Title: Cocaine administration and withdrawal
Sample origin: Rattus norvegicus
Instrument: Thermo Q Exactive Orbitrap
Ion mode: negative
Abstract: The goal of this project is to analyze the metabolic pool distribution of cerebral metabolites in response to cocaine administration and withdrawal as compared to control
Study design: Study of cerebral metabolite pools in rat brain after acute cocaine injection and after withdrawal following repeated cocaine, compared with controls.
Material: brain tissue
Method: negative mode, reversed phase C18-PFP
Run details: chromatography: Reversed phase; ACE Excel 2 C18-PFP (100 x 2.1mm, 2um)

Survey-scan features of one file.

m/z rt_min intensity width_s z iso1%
336.3 3.66 8.1e3 3 - -
227.1 3.66 6.9e3 3 - -
828.2 3.67 1.8e4 3 1 21
985.1 3.67 1.7e4 3 1 34
898.7 3.67 1.4e4 4 - -
955.8 3.67 8.4e3 4 - -
195.1 3.67 6.0e3 2 - -
903.5 3.68 1.9e4 2 1 36
955.1 3.68 7.9e3 3 - -
656.2 3.68 6.5e3 3 - -
870.5 3.68 6.2e3 3 - -
857.0 3.69 3.1e4 3 - -
143.1 3.69 1.7e4 4 1 18
915.7 3.69 1.4e4 3 1 74
669.2 3.69 8.5e3 3 1 43
408.3 3.69 7.5e3 2 - -
405.2 3.69 2.2e4 3 1 28
197.1 3.69 1.5e4 2 - -
728.7 3.69 1.2e4 1 - -
802.3 3.69 9.8e3 4 - -
944.8 3.69 6.5e3 3 - -
641.6 3.69 6.1e3 3 - -
933.8 3.70 2.7e4 3 1 34
830.9 3.70 1.7e4 3 - -
325.3 3.70 1.1e4 3 - -
961.5 3.70 5.8e3 3 - -
430.4 3.71 7.1e3 6 - -
997.4 3.71 7.0e3 2 - -
486.3 3.71 6.5e3 2 - -
853.2 3.72 3.4e4 4 - -
682.3 3.72 1.7e4 2 1 10
852.8 3.72 1.5e4 3 - -
726.6 3.72 1.2e4 4 - -
358.2 3.72 6.6e3 3 1 35
969.8 3.72 6.2e3 2 - -
777.5 3.73 1.9e4 3 - -
745.1 3.73 1.1e4 1 - -
879.0 3.73 7.9e3 3 - -
994.5 3.73 6.6e3 2 - -
881.3 3.74 3.2e4 4 - -
705.2 3.74 1.4e4 3 - -
806.2 3.74 2.1e4 2 1 31
998.2 3.74 2.0e4 4 1 25
283.2 3.74 8.4e3 2 - -
997.7 3.75 2.3e4 2 1 66
241.1 3.75 1.8e4 3 1 19
601.2 3.75 6.6e3 5 - -
755.3 3.76 9.5e3 3 - -
751.6 3.77 3.1e4 2 1 9
956.9 3.77 1.1e4 3 1 14
802.7 3.78 2.8e4 3 1 11
802.0 3.78 2.7e4 4 - -
641.6 3.78 2.4e4 3 1 28
876.2 3.78 8.7e3 4 - -
250.5 3.78 6.3e3 4 - -
502.3 3.78 5.9e3 3 1 34
802.2 3.79 3.2e4 3 1 10
198.2 3.79 1.0e4 2 - -
397.2 3.79 8.7e3 2 1 37
871.9 3.79 7.6e3 2 1 78
430.3 3.79 7.0e3 3 - -
328.4 3.79 6.4e3 3 - -
973.8 3.79 2.9e4 3 1 26
779.9 3.79 7.6e3 5 - -
330.2 3.79 6.6e3 2 - -
969.3 3.80 1.3e4 3 - -
994.4 3.80 8.2e3 3 1 41
764.8 3.80 8.1e3 2 - -
454.3 3.80 7.4e3 3 - -
969.9 3.80 5.9e3 5 1 42
789.4 3.81 7.4e3 3 1 24
985.6 3.81 6.1e3 3 - -
228.2 3.83 6.5e3 2 - -
479.4 3.83 5.9e3 3 - -
532.4 3.84 1.8e4 2 - -
281.1 3.84 1.4e4 3 - -
657.4 3.84 1.3e4 2 1 21
770.8 3.84 9.5e3 3 - -
439.3 3.84 6.8e3 6 - -
877.5 3.84 5.9e3 3 - -
888.1 3.84 1.7e4 3 - -
698.3 3.85 2.9e4 3 1 8
494.1 3.85 1.3e4 2 1 36
558.4 3.85 1.1e4 2 1 20
601.3 3.85 9.3e3 3 1 32
249.1 3.85 9.2e3 2 - -
887.4 3.85 9.1e3 4 - -
931.1 3.85 6.6e3 3 - -
364.2 3.86 3.1e4 2 1 24
944.5 3.86 2.1e4 2 1 26
987.6 3.86 2.1e4 3 1 54
708.3 3.86 2.0e4 3 1 26
363.2 3.86 1.0e4 2 - -
317.1 3.86 9.0e3 2 - -
385.1 3.86 5.9e3 3 - -
998.8 3.87 2.8e4 2 1 42
599.1 3.87 2.4e4 2 1 21
570.4 3.87 1.0e4 2 1 58
860.3 3.87 9.9e3 2 - -
566.5 3.87 7.0e3 2 - -
744.8 3.88 3.2e4 2 - -
346.1 3.88 2.2e4 2 1 24
609.9 3.88 1.9e4 2 1 19
762.4 3.88 1.9e4 2 - -
799.7 3.88 1.4e4 2 - -
499.2 3.88 9.3e3 2 1 29
477.4 3.88 2.9e4 2 1 35
813.3 3.88 2.3e4 2 - -
749.6 3.88 8.1e3 3 - -
834.3 3.88 7.0e3 3 - -
238.2 3.88 6.8e3 4 - -
650.5 3.89 2.9e4 2 1 21
430.3 3.89 1.3e4 3 1 43
994.1 3.89 6.3e3 2 - -
636.3 3.90 1.6e4 3 - -
411.3 3.90 1.2e4 2 - -
250.6 3.91 2.5e4 2 1 9
885.1 3.92 2.4e4 3 1 18
269.1 3.92 1.3e4 2 1 24
373.3 3.92 1.1e4 2 1 36
150.0 3.92 7.4e3 2 - -
228.1 3.92 7.4e3 2 - -
864.6 3.92 6.6e3 4 - -
483.3 3.93 7.5e3 3 - -
309.1 3.93 5.9e3 2 - -
863.6 3.93 2.9e4 3 1 16
586.2 3.93 1.3e4 1 - -
852.7 3.93 1.2e4 4 1 35
639.3 3.93 9.7e3 2 1 34
853.1 3.94 6.5e3 4 - -
992.3 3.94 5.8e3 3 1 53
907.2 3.95 2.2e4 2 - -
980.8 3.95 1.7e4 3 1 46
411.3 3.95 1.0e4 2 - -
981.7 3.95 7.8e3 3 1 31
690.1 3.95 6.8e3 2 1 50
636.9 3.96 1.3e4 2 - -
543.8 3.96 1.1e4 2 - -
849.4 3.96 8.6e3 2 - -
787.3 3.97 3.6e4 2 1 14
670.5 3.97 3.2e4 4 - -
731.1 3.97 3.2e4 3 1 15
629.6 3.97 2.5e4 4 1 24
974.8 3.97 2.2e4 2 1 39
265.0 3.97 1.8e4 2 1 12
584.8 3.97 1.3e4 2 - -
834.3 3.97 2.0e4 2 1 29
242.2 3.97 1.9e4 2 - -
469.3 3.97 6.6e3 2 - -
558.5 3.97 6.2e3 1 - -
274.2 3.98 2.4e4 2 1 20
896.0 3.98 8.0e3 3 - -
298.2 3.99 9.3e3 2 - -
896.7 3.99 7.7e3 2 1 51
403.3 3.99 6.7e3 2 1 43
444.3 4.00 2.5e4 2 1 31
646.7 4.00 8.2e3 3 - -
862.5 4.01 1.3e4 2 - -
802.6 4.01 6.9e3 3 - -
863.2 4.01 6.5e3 4 - -
458.3 4.02 9.9e3 3 - -
850.1 4.02 6.7e3 3 1 75
766.3 4.02 3.3e4 2 - -
930.6 4.02 2.6e4 2 - -
883.6 4.02 2.3e4 3 1 50
697.7 4.02 1.6e4 3 1 26
574.4 4.02 1.4e4 2 1 16
806.7 4.02 8.7e3 3 - -
791.4 4.03 1.5e4 3 - -
931.3 4.03 8.9e3 4 - -
730.1 4.03 6.6e3 3 - -
941.1 4.03 6.2e3 4 - -
442.3 4.05 2.2e4 2 1 26
781.0 4.05 1.3e4 2 - -
568.3 4.05 7.9e3 4 1 54
757.7 4.05 6.9e3 2 - -
845.2 4.06 1.5e4 3 1 41
987.4 4.06 7.2e3 2 - -
215.2 4.06 6.6e3 2 - -
845.8 4.06 1.1e4 3 - -
253.1 4.06 9.4e3 2 1 27
825.3 4.06 7.5e3 4 1 61
794.2 4.06 7.2e3 2 - -
827.5 4.07 2.5e4 3 1 32
776.9 4.07 1.4e4 3 1 35
155.2 4.08 1.5e4 2 - -
452.3 4.08 7.2e3 3 - -
733.8 4.08 6.9e3 2 - -
413.3 4.08 6.3e3 2 - -
410.4 4.09 1.5e4 2 - -
984.2 4.09 1.3e4 2 - -
167.0 4.09 7.6e3 3 - -
627.3 4.09 5.8e3 3 - -
271.3 4.09 1.6e4 2 1 25
614.7 4.09 1.2e4 3 - -
145.1 4.09 8.4e3 9 - -
637.1 4.09 7.0e3 2 - -
531.3 4.10 2.9e4 3 1 31
321.2 4.10 1.0e4 2 1 15
592.9 4.10 9.8e3 3 - -
